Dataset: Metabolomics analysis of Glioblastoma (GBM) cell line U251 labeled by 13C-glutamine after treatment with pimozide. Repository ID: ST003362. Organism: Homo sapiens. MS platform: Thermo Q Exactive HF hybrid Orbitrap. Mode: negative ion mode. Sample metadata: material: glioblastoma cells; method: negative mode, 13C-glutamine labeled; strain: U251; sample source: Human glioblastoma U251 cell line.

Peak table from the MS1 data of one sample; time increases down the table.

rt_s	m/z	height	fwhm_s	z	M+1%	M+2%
455	382.550	3.2e5	4	2	29	-
455	98.972	4.5e5	22	-	-	-
456	271.999	3.3e5	4	1	8	-
456	144.978	1.6e5	18	-	-	-
458	196.976	5.6e5	3	1	5	-
458	259.022	4.1e5	4	1	8	-
458	214.999	1.2e5	26	-	-	-
458	175.072	1.2e5	3	-	-	-
459	142.982	3.9e5	13	-	-	-
459	195.013	2.8e5	5	-	-	-
459	174.955	4.2e5	14	-	-	-
459	644.030	3.2e5	3	1	24	13
459	696.044	1.7e5	4	-	-	-
459	96.976	1.3e5	5	-	-	-
459	150.011	1.1e5	5	-	-	-
459	166.975	4.9e5	3	-	-	-
459	193.017	3.1e5	14	-	-	-
459	151.004	1.5e5	6	-	-	-
459	207.049	3.7e5	5	1	10	-
459	267.016	1.8e5	4	1	17	-
459	150.007	1.4e5	5	-	-	-
459	189.039	6.0e5	6	1	8	-
459	187.043	3.1e5	6	1	5	-
459	224.989	2.7e5	5	-	-	-
459	131.046	3.2e5	4	1	5	-
462	218.963	7.6e5	19	-	-	-
462	154.947	4.2e5	15	-	-	-
462	173.957	2.6e5	18	-	-	-
462	232.924	2.0e5	7	-	-	-
462	232.978	1.2e5	14	-	-	-
462	159.066	1.1e5	7	-	-	-
462	297.106	2.7e5	3	1	13	-
462	209.045	3.6e5	7	-	-	-
462	145.050	2.7e5	7	1	6	-
462	169.014	5.8e5	6	1	3	26
463	119.035	1.4e5	6	-	-	-
463	131.035	5.9e5	1	1	5	-
463	72.993	2.2e5	9	-	-	-
463	228.980	1.9e5	2	-	-	-
463	302.966	1.2e5	2	-	-	-
463	61.988	1.1e6	2	-	-	-
463	210.931	6.9e5	1	-	-	-
463	203.067	6.0e5	1	-	-	-
463	116.928	4.4e5	2	-	-	-
463	117.019	4.0e5	1	-	-	-
463	194.906	3.4e5	1	-	-	-
463	286.911	3.0e5	1	1	16	47
463	161.045	1.8e5	1	-	-	-
463	209.934	1.5e5	1	-	-	-
463	147.030	5.4e5	1	1	7	-
463	136.863	2.0e5	2	-	-	-
463	254.926	1.9e5	2	-	-	-
463	270.899	1.4e5	2	-	-	-
463	103.004	1.4e5	1	-	-	-
463	115.003	5.3e5	1	-	-	-
463	229.046	5.2e5	1	-	-	-
463	261.072	2.3e5	2	-	-	-
463	230.529	1.6e5	1	-	-	-
463	145.014	1.1e5	1	-	-	-
463	231.931	2.0e5	1	-	-	-
463	94.995	3.1e5	3	-	-	-
463	373.101	2.9e5	3	-	-	-
463	244.952	1.2e5	1	-	-	-
463	196.976	1.1e6	2	1	7	5
464	226.987	9.5e5	4	-	-	-
464	289.032	1.6e5	4	-	-	-
464	186.965	1.2e5	1	-	-	-
464	232.944	5.6e5	7	-	-	-
464	241.002	3.6e5	6	-	-	-
464	298.931	1.6e5	4	-	-	-
464	283.012	1.3e5	2	-	-	-
464	345.034	1.2e5	1	-	-	-
464	154.928	1.2e5	2	-	-	-
464	264.951	3.3e5	3	-	-	-
464	248.918	1.6e5	7	-	-	-
464	300.889	3.7e5	5	-	-	-
464	230.991	1.4e5	5	-	-	-
464	472.820	1.3e5	3	-	-	-
464	218.932	1.3e5	3	-	-	-
464	276.894	1.2e5	2	-	-	-
464	197.895	1.5e5	4	-	-	-
465	196.951	5.5e5	3	-	-	-
465	450.837	2.4e5	3	-	-	-
465	330.879	9.4e5	3	-	-	-
465	336.887	8.7e5	3	-	-	-
465	284.915	7.2e5	5	-	-	-
465	352.861	4.1e5	4	-	-	-
465	428.855	4.0e5	2	-	-	-
465	390.899	3.2e5	2	-	-	-
465	178.940	2.8e5	3	-	-	-
465	132.946	2.0e5	6	-	-	-
465	532.839	2.0e5	2	-	-	-
465	510.858	1.9e5	2	-	-	-
465	456.845	1.4e5	3	-	-	-
465	548.814	1.2e5	1	-	-	-
465	434.863	4.7e5	3	-	-	-
465	523.998	1.2e5	3	-	-	-
465	316.909	1.2e5	1	-	-	-
465	98.974	8.4e5	4	-	-	-
465	254.981	3.0e5	4	-	-	-
465	294.927	1.8e5	3	-	-	-
465	226.977	1.5e5	2	-	-	-
465	158.925	7.9e5	3	-	-	-
465	422.086	3.4e5	3	-	-	-
465	306.944	1.8e5	4	-	-	-
465	214.892	1.8e5	3	-	-	-
465	138.971	1.2e5	4	-	-	-
465	296.894	1.2e5	2	-	-	-
465	427.024	1.4e5	1	-	-	-
465	414.845	1.4e5	2	-	-	-
465	234.900	1.3e5	3	-	-	-
465	512.821	1.2e5	2	-	-	-
465	156.991	1.2e5	42	-	-	-
466	97.974	1.6e5	4	-	-	-
466	352.889	1.3e5	3	-	-	-
466	282.962	8.4e5	3	-	-	-
466	334.879	8.1e5	3	-	-	-
466	369.976	2.8e5	4	1	14	-
466	178.884	1.6e5	5	-	-	-
466	255.912	1.2e5	3	-	-	-
466	426.021	9.3e5	4	-	-	-
466	271.999	7.2e5	7	-	-	-
466	236.902	4.1e5	4	-	-	-
466	394.846	1.9e5	4	-	-	-
466	175.946	1.5e5	5	-	-	-
466	685.007	1.1e5	1	-	-	-
466	587.029	2.7e5	3	-	-	-
467	196.013	2.6e5	3	-	-	-
467	268.996	3.1e5	3	-	-	-
467	252.924	6.6e5	6	-	-	-
467	402.994	5.9e5	3	-	-	-
467	234.913	3.8e5	6	-	-	-
467	238.986	3.2e5	3	-	-	-
467	259.022	3.0e5	4	-	-	-
467	256.997	2.5e5	4	-	-	-
467	322.044	2.0e5	5	-	-	-
467	262.962	1.4e5	3	-	-	-
467	342.929	1.1e5	2	-	-	-
468	613.140	4.4e5	4	1	29	-
468	195.033	8.3e5	6	-	-	-
468	286.944	2.4e5	5	-	-	-
468	173.009	1.6e5	4	-	-	-
468	88.988	2.6e5	3	-	-	-
468	163.025	1.5e5	4	-	-	-
468	111.009	8.2e5	4	-	-	-
468	231.931	3.0e5	3	-	-	-
468	194.030	2.3e5	4	-	-	-
468	196.036	1.9e5	3	-	-	-
468	261.109	1.4e5	3	-	-	-
468	261.072	6.0e5	1	1	8	-
468	129.019	2.9e5	5	-	-	-
468	132.030	1.7e5	3	-	-	-
468	145.014	1.4e5	2	-	-	-
468	254.926	1.2e5	4	-	-	-
469	115.004	5.4e5	3	-	-	-
469	134.865	5.7e5	5	-	-	-
469	121.029	2.8e5	4	-	-	-
469	165.019	8.9e5	3	1	9	-
469	136.863	2.2e5	5	-	-	-
469	103.004	1.7e5	2	-	-	-
469	146.046	1.6e5	4	-	-	-
469	147.030	5.9e5	3	-	-	-
469	161.045	2.2e5	2	-	-	-
469	342.087	2.1e5	4	-	-	-
469	210.931	1.0e6	2	-	-	-
469	194.906	3.5e5	3	-	-	-
469	209.934	2.5e5	2	-	-	-
469	319.042	1.6e5	5	-	-	-
469	233.077	1.4e5	4	-	-	-
469	235.953	1.3e5	2	-	-	-
469	270.899	1.2e5	4	-	-	-
469	268.901	1.2e5	1	-	-	-
469	117.019	4.8e5	2	1	3	-
469	286.911	4.7e5	2	-	-	-
469	288.908	2.3e5	2	-	-	-
469	131.035	3.9e5	2	1	8	-
470	194.988	2.3e5	37	-	-	-
471	86.008	1.4e5	16	-	-	-
471	180.973	2.3e5	17	-	-	-
472	184.985	1.0e6	8	-	-	-
472	243.042	4.1e5	3	1	9	-
472	223.055	1.4e5	3	-	-	-
472	206.967	1.4e5	7	-	-	-
473	222.064	2.4e5	3	-	-	-
473	338.066	1.8e5	3	1	13	-
476	191.067	4.7e5	5	-	-	-
476	425.080	2.0e5	3	-	-	-
477	742.068	1.2e5	4	1	30	-
478	445.053	1.2e5	3	1	9	-
480	150.007	1.8e5	8	-	-	-
480	289.114	2.1e5	3	1	14	-
480	151.004	1.8e5	8	-	-	-
480	588.074	1.2e5	3	-	-	-
480	633.126	3.1e5	4	1	25	14
480	296.999	2.6e5	5	1	5	-
481	305.068	1.2e5	3	-	-	-
481	145.051	3.6e5	14	-	-	-
481	195.013	3.3e5	8	1	9	-
481	207.049	2.8e5	14	-	-	-
481	119.035	2.0e5	14	-	-	-
481	96.976	1.5e5	10	-	-	-
482	169.014	8.2e5	14	-	-	-
482	72.993	3.0e5	17	-	-	-
483	232.924	3.6e5	14	-	-	-
483	286.911	9.1e5	1	-	-	-
483	288.908	4.4e5	1	-	-	-
483	287.911	1.6e5	1	-	-	-
483	209.934	4.0e5	1	-	-	-
483	235.953	2.0e5	1	-	-	-
483	211.930	1.5e5	1	-	-	-
483	161.045	2.2e5	5	-	-	-
483	116.928	5.1e5	12	-	-	-
483	304.962	5.0e5	1	1	16	18
483	227.985	3.0e5	1	-	-	-
483	317.099	2.4e5	2	-	-	-
484	138.985	1.4e5	2	-	-	-
484	100.933	1.3e5	26	-	-	-
484	112.937	2.4e5	2	-	-	-
484	173.009	1.3e5	2	-	-	-
484	88.988	1.9e5	2	-	-	-
484	224.971	1.3e5	1	-	-	-
484	232.883	1.2e5	2	-	-	-
484	304.945	1.2e6	1	1	14	21
484	111.009	6.5e5	2	-	-	-
484	212.971	5.0e5	1	-	-	-
484	216.909	4.6e5	2	-	-	-
484	97.959	4.6e5	2	-	-	-
484	270.925	4.5e5	1	-	-	-
484	254.981	3.1e5	1	-	-	-
484	372.984	1.4e5	2	-	-	-
484	138.971	1.3e5	2	-	-	-
484	242.981	1.3e5	1	-	-	-
484	420.940	1.2e5	1	-	-	-
484	194.927	8.9e5	2	-	-	-
484	252.914	7.5e5	1	-	-	-
484	176.934	4.8e5	1	-	-	-
484	175.937	3.5e5	1	1	21	-
484	254.910	1.9e5	1	-	-	-
484	228.964	1.5e5	1	-	-	-
484	231.931	1.0e6	2	1	10	-
484	164.947	9.6e5	4	-	-	-
484	203.002	3.5e5	3	-	-	-
484	186.929	3.0e5	4	-	-	-
484	180.921	1.8e5	4	-	-	-
484	272.920	1.8e5	1	-	-	-
484	178.963	1.8e5	4	-	-	-
484	194.937	1.2e5	2	-	-	-
484	122.975	1.2e5	128	-	-	-
485	195.033	7.7e5	2	1	21	-
485	94.980	1.8e5	135	-	-	-
485	256.996	1.7e5	1	-	-	-
485	187.942	1.6e5	2	-	-	-
485	163.025	1.6e5	3	-	-	-
485	262.962	2.5e5	2	-	-	-
485	194.029	1.8e5	2	-	-	-
485	265.147	1.8e5	2	-	-	-
485	197.012	1.5e5	3	-	-	-
485	213.879	1.1e5	2	-	-	-
485	115.004	4.2e5	3	-	-	-
485	145.014	1.6e5	3	-	-	-
485	190.018	1.2e5	1	-	-	-
485	165.019	1.0e6	4	1	11	-
485	244.995	1.8e5	2	-	-	-
485	170.833	1.7e5	1	-	-	-
485	168.836	1.1e5	1	-	-	-
485	147.030	5.5e5	4	1	8	-
485	304.962	4.2e5	2	1	20	-
485	121.029	3.4e5	5	-	-	-
485	212.927	3.3e5	3	-	-	-
485	260.965	2.3e5	1	-	-	-
485	130.957	5.9e5	3	-	-	-
485	171.066	1.2e5	4	-	-	-
485	290.904	1.1e5	3	-	-	-
485	103.004	1.9e5	4	-	-	-
486	209.934	4.6e5	3	-	-	-
486	211.930	1.9e5	3	-	-	-
486	286.911	1.2e6	4	-	-	-
486	117.019	5.6e5	4	-	-	-
486	288.908	5.4e5	5	-	-	-
486	131.035	2.7e5	5	-	-	-
486	235.953	2.4e5	4	-	-	-
486	287.911	1.8e5	3	-	-	-
486	364.889	1.5e5	3	-	-	-
486	268.901	1.3e5	3	-	-	-
489	387.117	1.4e5	5	-	-	-
489	300.000	1.7e5	4	2	22	-
489	579.026	8.1e5	4	1	18	6
491	338.988	1.6e5	4	-	-	-
492	442.017	1.3e5	6	-	-	-
493	402.011	1.7e5	6	-	-	-
496	308.978	2.6e5	4	1	7	-
503	141.985	1.2e5	140	-	-	-
504	360.970	4.7e5	5	-	-	-
504	376.944	1.4e5	5	1	6	-
505	132.868	6.0e5	31	-	-	-
505	134.865	6.0e5	31	-	-	-
505	136.863	2.3e5	31	-	-	-
506	368.999	4.4e5	5	1	9	-
506	155.874	1.5e5	29	-	-	-
513	61.017	1.3e5	31	-	-	-
514	232.924	4.8e5	36	-	-	-
514	319.063	1.7e5	3	1	15	7
514	213.086	3.0e5	4	1	10	-
515	119.035	2.2e5	60	1	4	-
515	232.978	1.2e5	10	1	8	-
517	264.951	3.7e5	4	-	-	-
520	222.049	3.4e5	4	-	-	-
520	155.059	1.5e5	4	-	-	-
520	93.046	1.4e5	4	-	-	-
520	190.039	1.3e5	6	-	-	-
520	406.004	1.2e5	5	1	26	-
520	137.035	1.2e5	8	-	-	-
521	328.027	7.3e5	5	1	17	11
521	309.131	2.2e5	3	1	16	-
522	482.960	6.1e5	48	-	-	-
522	87.009	2.9e5	344	-	-	-
523	241.091	3.2e5	4	-	-	-
523	115.040	1.4e5	89	-	-	-
523	131.082	6.6e5	4	-	-	-
527	323.146	1.8e5	4	-	-	-
528	485.197	2.1e5	4	1	21	-
531	287.911	1.5e5	21	-	-	-
531	155.874	1.2e5	20	-	-	-
532	364.889	1.2e5	19	1	21	53
534	136.863	2.1e5	18	-	-	-
535	132.868	5.7e5	19	-	-	-
535	134.865	5.5e5	19	-	-	-
537	302.966	7.3e5	33	-	-	-
537	362.933	1.1e5	21	-	-	-
538	303.966	1.3e5	31	-	-	-
544	304.962	5.2e5	22	1	20	33
544	209.934	3.5e5	21	-	-	-
544	527.969	1.7e5	45	1	14	-
545	103.004	2.3e5	6	-	-	-
546	567.915	7.0e5	1	1	19	11
546	618.921	1.5e5	1	1	20	-
546	547.956	1.5e5	1	-	-	-
546	322.443	1.4e5	1	2	27	-
546	558.899	1.4e5	1	-	-	-
546	326.940	1.3e5	1	2	21	-
546	153.001	1.1e5	1	-	-	-
546	306.076	4.3e5	1	1	12	-
546	283.454	3.6e5	1	2	20	-
546	115.004	3.2e5	3	-	-	-
546	174.041	3.1e5	1	-	-	-
546	111.009	3.2e5	2	-	-	-
546	182.988	2.3e5	6	-	-	-
546	145.014	1.1e5	3	-	-	-
546	195.033	3.2e5	2	1	21	-
546	184.985	1.5e5	4	-	-	-
546	88.988	1.4e5	2	-	-	-
546	267.016	3.3e5	17	1	17	-
546	223.028	2.7e5	2	-	-	-
546	197.012	1.4e5	9	-	-	-
547	224.989	8.7e5	56	-	-	-
547	260.965	5.8e5	3	1	13	67
547	231.931	2.9e5	12	-	-	-
547	287.984	2.1e5	3	-	-	-
547	302.066	1.6e5	1	1	9	36
547	244.995	3.2e5	13	-	-	-
547	175.061	2.7e5	19	-	-	-
547	117.056	1.3e5	7	-	-	-
547	227.985	4.6e5	16	-	-	-
547	121.029	3.3e5	73	1	9	-
547	356.993	2.9e5	6	-	-	-
547	252.064	2.5e5	2	-	-	-
547	190.018	2.4e5	20	-	-	-
547	220.028	2.1e5	2	-	-	-
547	144.030	2.1e5	3	-	-	-
547	203.002	1.9e5	7	-	-	-
547	128.035	1.6e5	76	-	-	-
547	171.066	1.3e5	31	-	-	-
548	165.019	9.5e5	63	1	10	-
548	147.030	5.8e5	26	-	-	-
548	129.019	3.0e5	90	-	-	-
548	173.045	3.3e5	28	1	8	-
548	186.077	1.2e5	137	-	-	-
548	652.170	1.1e5	2	1	30	-
548	282.084	8.4e5	2	1	11	-
548	267.073	8.0e5	2	1	11	-
548	303.049	2.0e5	2	-	-	-
549	117.019	6.3e5	48	-	-	-
549	209.934	3.6e5	55	-	-	-
549	68.996	1.1e5	84	-	-	-
552	200.056	1.3e5	4	-	-	-
554	302.966	7.2e5	56	-	-	-
555	235.953	2.2e5	54	-	-	-
555	286.911	9.3e5	54	-	-	-
555	287.911	1.7e5	13	-	-	-
555	364.889	1.2e5	13	-	-	-
555	288.908	4.9e5	54	-	-	-
559	192.033	1.2e5	6	-	-	-
560	497.101	1.7e5	2	-	-	-
560	232.924	3.5e5	54	-	-	-
561	213.044	3.8e5	14	-	-	-
562	142.982	6.8e5	90	-	-	-
562	173.957	1.8e5	15	-	-	-
562	338.036	4.3e5	5	1	14	17
563	232.059	5.1e5	5	1	14	-
563	156.997	2.4e5	88	-	-	-
